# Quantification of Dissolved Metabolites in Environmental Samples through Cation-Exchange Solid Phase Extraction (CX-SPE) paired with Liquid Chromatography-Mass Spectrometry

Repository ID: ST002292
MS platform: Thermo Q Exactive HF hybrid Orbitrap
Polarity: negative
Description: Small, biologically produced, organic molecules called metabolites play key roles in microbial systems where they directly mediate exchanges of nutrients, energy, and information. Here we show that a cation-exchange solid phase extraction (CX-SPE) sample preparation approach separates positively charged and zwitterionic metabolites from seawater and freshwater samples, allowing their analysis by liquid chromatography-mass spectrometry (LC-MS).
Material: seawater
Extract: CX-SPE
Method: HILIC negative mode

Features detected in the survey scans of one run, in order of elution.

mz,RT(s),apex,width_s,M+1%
161.083,511,1.4e5,8,-
204.089,511,1.4e5,4,-
215.105,511,1.4e5,6,-
146.035,511,1.3e5,9,-
149.083,511,1.3e5,9,-
255.100,511,1.3e5,9,-
151.062,511,1.2e5,8,-
239.105,511,1.2e5,6,-
158.046,511,1.2e5,9,-
110.071,511,1.1e5,7,-
164.082,511,1.1e5,12,-
156.056,511,1.1e5,8,-
230.105,511,1.1e5,6,-
139.051,511,1.1e5,8,-
243.100,511,1.1e5,7,-
165.078,511,1.1e5,7,-
214.110,511,1.1e5,8,-
203.093,511,1.1e5,9,-
201.089,511,1.1e5,6,-
188.094,511,1.1e5,9,-
199.062,511,1.1e5,7,-
184.007,511,1.1e5,15,-
228.070,511,1.0e5,7,-
242.105,511,1.0e5,7,-
176.082,511,1.0e5,9,-
200.002,511,1.0e5,9,-
88.003,511,1.0e5,9,-
89.013,511,9.9e4,9,-
178.073,511,9.5e4,9,-
126.066,511,9.4e4,10,-
200.057,511,9.0e4,9,-
224.094,511,9.0e4,13,-
217.073,511,9.0e4,9,-
199.073,511,8.9e4,7,-
240.101,511,8.7e4,6,-
227.105,511,8.7e4,9,-
211.074,511,8.6e4,9,-
151.051,511,8.2e4,9,-
226.073,511,8.0e4,6,-
110.043,511,7.9e4,9,-
137.046,511,7.8e4,11,-
223.074,511,7.7e4,8,-
241.085,511,7.6e4,9,-
95.060,511,7.2e4,7,-
219.089,511,7.1e4,11,-
119.061,511,7.0e4,7,-
155.036,511,7.0e4,8,-
123.019,511,6.9e4,12,-
172.991,511,6.9e4,7,-
126.030,511,6.9e4,9,-
142.040,511,6.8e4,10,-
135.030,511,6.8e4,9,-
139.062,511,6.5e4,11,-
141.066,511,6.5e4,9,-
215.093,511,6.5e4,18,-
218.068,511,6.3e4,9,-
115.029,511,6.0e4,24,-
267.100,511,5.6e4,9,-
229.084,511,5.6e4,12,-
197.083,511,5.5e4,5,-
231.100,511,5.5e4,8,-
176.057,511,5.3e4,12,-
203.057,511,5.2e4,9,-
153.030,511,5.1e4,16,-
158.035,511,4.8e4,11,-
108.032,511,4.8e4,11,-
234.100,511,4.6e4,9,-
252.101,511,4.6e4,9,-
244.120,511,4.5e4,7,-
162.030,511,4.4e4,30,-
271.095,511,4.2e4,9,-
164.057,511,3.9e4,9,-
146.046,511,3.7e4,6,-
181.051,511,3.6e4,8,-
79.956,512,2.1e5,44,-
139.965,512,2.0e5,6,-
61.116,512,1.6e5,31,-
164.046,512,8.8e4,9,-
205.073,512,8.4e4,8,-
138.030,512,6.9e4,18,-
155.046,512,5.8e4,9,-
366.036,512,4.6e4,41,-
393.010,512,4.2e4,302,-
176.094,512,4.2e4,11,-
61.027,513,7.6e4,16,-
217.084,513,5.0e4,7,-
110.035,514,2.7e5,14,-
124.051,514,2.7e5,9,-
108.019,514,2.6e5,8,-
138.066,514,2.2e5,8,-
134.071,514,2.0e5,7,-
97.040,514,1.7e5,11,-
72.992,514,1.5e5,12,-
190.073,514,1.4e5,10,-
152.046,514,1.4e5,9,-
162.078,514,1.3e5,9,-
116.024,514,1.2e5,8,-
114.019,514,1.2e5,18,-
228.089,514,1.2e5,8,-
125.035,514,1.1e5,14,-
